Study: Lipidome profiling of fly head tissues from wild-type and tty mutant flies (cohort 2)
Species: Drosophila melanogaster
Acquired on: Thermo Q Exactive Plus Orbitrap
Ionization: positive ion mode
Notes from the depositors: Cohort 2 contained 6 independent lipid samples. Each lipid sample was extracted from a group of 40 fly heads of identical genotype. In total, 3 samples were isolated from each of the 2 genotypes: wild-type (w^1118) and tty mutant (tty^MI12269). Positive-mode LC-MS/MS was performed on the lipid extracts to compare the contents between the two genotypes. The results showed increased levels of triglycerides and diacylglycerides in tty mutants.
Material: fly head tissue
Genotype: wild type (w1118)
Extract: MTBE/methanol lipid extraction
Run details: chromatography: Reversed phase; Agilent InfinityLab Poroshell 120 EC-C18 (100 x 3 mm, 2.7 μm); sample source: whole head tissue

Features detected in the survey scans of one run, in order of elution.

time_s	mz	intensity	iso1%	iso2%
577	531.405	3.3e5	-	-
577	531.329	3.0e5	-	-
577	507.297	2.4e5	92	-
577	513.318	1.8e5	-	-
577	464.313	1.6e5	-	-
577	499.308	1.6e5	-	-
577	348.310	1.6e5	-	-
577	306.300	1.4e5	-	-
578	975.639	8.9e5	57	-
578	547.345	6.1e5	-	-
578	385.153	5.4e5	26	-
578	999.627	3.7e5	-	-
578	1018.689	3.6e5	32	-
578	1042.180	2.9e5	68	-
578	327.241	2.5e5	-	-
578	544.838	2.5e5	-	-
578	904.380	2.4e5	-	-
578	604.345	2.3e5	-	-
578	541.328	2.0e5	-	-
578	797.034	1.9e5	-	-
578	580.408	1.9e5	-	-
578	343.211	1.8e5	-	-
578	1072.728	1.7e5	-	-
578	661.505	1.3e5	-	-
578	1043.702	6.0e5	62	30
578	464.292	5.6e5	-	-
578	528.392	4.6e5	-	-
578	620.322	4.4e5	40	-
578	581.403	3.9e5	-	-
578	515.355	2.6e5	-	-
578	407.237	2.5e5	-	-
578	355.224	2.0e5	-	-
578	549.299	1.8e5	-	-
578	805.010	1.6e5	110	-
578	1055.187	1.6e5	106	-
578	1019.141	1.5e5	-	-
578	305.259	1.4e5	-	-
578	338.107	1.3e5	-	-
579	414.322	4.6e5	19	-
579	311.255	2.4e5	-	-
579	315.231	1.7e5	-	-
579	627.480	6.0e5	44	-
579	521.297	2.7e5	-	-
579	459.309	1.6e5	-	-
579	467.377	1.6e5	-	-
579	998.121	1.4e5	-	-
580	333.242	5.3e5	28	-
580	435.301	3.6e5	-	-
580	1067.690	3.2e5	-	-
580	464.358	2.8e5	-	-
580	921.407	1.6e5	-	-
580	708.342	1.5e5	-	-
580	672.525	1.4e5	-	-
580	819.549	1.3e5	-	-
580	450.276	9.6e5	24	-
580	374.302	8.9e5	28	-
580	423.430	6.1e5	32	-
580	471.329	3.9e5	37	-
580	552.329	3.8e5	31	-
580	443.333	3.8e5	-	-
580	774.520	2.9e5	-	-
580	465.295	2.1e5	-	-
580	626.327	1.4e5	-	-
581	352.320	7.0e5	-	-
581	558.352	5.0e5	-	-
581	550.374	2.4e5	-	-
581	687.398	1.4e5	-	-
581	466.373	5.5e5	-	-
581	363.171	3.6e5	-	-
581	505.346	1.8e5	-	-
581	841.061	1.6e5	-	-
581	548.349	1.3e5	-	-
581	977.098	1.3e5	-	-
581	453.441	1.3e5	-	-
582	438.378	8.3e5	-	-
582	354.271	1.9e5	-	-
582	1054.687	1.5e5	-	-
582	1020.655	1.5e5	-	-
582	487.351	3.9e5	33	-
582	752.507	2.1e5	-	-
582	439.425	2.1e5	-	-
582	512.361	1.9e5	-	-
582	360.956	1.7e5	-	-
583	775.021	1.9e5	83	-
583	480.641	1.8e5	-	-
583	353.324	1.8e5	-	-
583	1014.106	1.7e5	-	-
583	531.295	1.5e5	-	-
584	342.212	2.9e5	-	-
584	968.581	1.9e5	123	-
584	327.241	1.8e5	-	-
584	763.922	1.8e5	-	-
584	1001.655	9.4e5	61	24
584	311.258	4.2e5	-	-
584	989.604	2.3e5	103	-
584	486.273	2.1e5	-	-
584	537.374	2.1e5	-	-
584	1030.681	2.0e5	-	-
584	1024.136	2.0e5	-	-
584	484.318	1.6e5	-	-
584	773.953	1.4e5	69	-
584	594.943	1.4e5	-	-
584	1044.657	1.3e5	-	-
585	504.296	1.2e6	13	-
585	982.594	9.7e5	-	-
585	316.177	4.5e5	-	-
585	562.298	4.5e5	45	-
585	567.412	4.0e5	39	-
585	581.428	3.9e5	40	-
585	1045.620	3.0e5	73	-
585	534.227	2.7e5	-	-
585	1034.165	2.2e5	-	-
585	520.305	2.2e5	63	-
585	479.974	2.1e5	-	-
585	428.306	1.5e5	-	-
585	616.230	1.4e5	-	-
585	499.281	4.7e5	55	-
585	982.092	3.7e5	-	-
585	738.931	2.2e5	-	-
585	480.645	2.0e5	-	-
585	1013.141	1.9e5	-	-
585	507.267	1.8e5	-	-
585	548.310	1.6e5	-	-
585	827.551	1.5e5	117	-
585	623.348	1.3e5	-	-
585	730.995	1.3e5	-	-
586	1002.613	2.2e5	130	-
586	993.082	2.2e5	64	-
586	770.946	1.6e5	-	-
586	474.335	1.6e5	-	-
586	337.156	1.2e6	21	-
586	353.268	7.6e5	-	-
586	427.303	6.1e5	-	-
586	525.275	5.2e5	17	-
586	957.593	3.3e5	67	-
586	983.597	2.7e5	-	-
586	439.382	2.2e5	-	-
586	518.255	2.1e5	-	-
586	584.280	1.7e5	-	-
586	849.564	1.6e5	-	-
586	969.586	1.3e5	-	-
587	578.276	8.5e5	30	-
587	536.370	6.0e5	-	-
587	1003.572	5.3e5	60	-
587	422.347	4.6e5	-	-
587	535.883	2.9e5	-	-
587	1012.640	2.4e5	-	-
587	522.282	2.2e5	-	-
587	628.499	1.7e5	-	-
587	400.311	1.5e5	-	-
587	441.225	1.4e5	-	-
587	559.355	1.4e5	-	-
587	1014.606	1.3e5	-	-
587	391.224	3.4e5	-	-
587	783.525	1.7e5	-	-
587	980.074	1.4e5	81	-
588	462.288	1.9e5	-	-
588	491.794	1.9e5	-	-
588	740.001	1.8e5	-	-
588	947.608	1.8e5	55	-
588	930.635	1.7e5	-	-
588	970.597	1.6e5	-	-
588	581.359	1.3e5	-	-
588	327.241	1.3e5	-	-
589	519.267	3.6e5	-	-
589	805.538	2.3e5	-	-
589	353.130	2.3e5	-	-
589	992.580	2.0e5	-	-
589	730.494	1.7e5	-	-
589	663.289	1.6e5	-	-
589	708.481	1.4e5	-	-
589	749.922	1.4e5	-	-
589	534.304	2.4e5	-	-
589	520.261	1.7e5	-	-
589	362.211	1.6e5	-	-
589	1004.074	1.5e5	-	-
590	379.237	8.4e5	32	-
590	394.352	6.3e5	-	-
590	533.340	6.0e5	17	-
590	504.342	4.3e5	-	-
590	491.292	3.2e5	-	-
590	1025.554	2.3e5	58	-
590	886.608	2.2e5	-	-
590	593.326	1.6e5	-	-
590	584.472	3.0e5	42	-
590	449.316	2.4e5	-	-
590	784.027	2.0e5	-	-
590	587.355	2.0e5	-	-
590	806.040	1.8e5	-	-
590	741.934	1.3e5	-	-
591	482.359	6.7e5	28	-
591	384.193	5.0e5	-	-
591	559.173	3.8e5	35	-
591	395.356	1.7e5	-	-
592	383.276	8.4e5	-	-
592	399.308	3.9e5	-	-
592	600.258	2.7e5	37	-
592	555.889	2.5e5	-	-
592	559.131	2.3e5	32	-
592	598.939	2.1e5	-	-
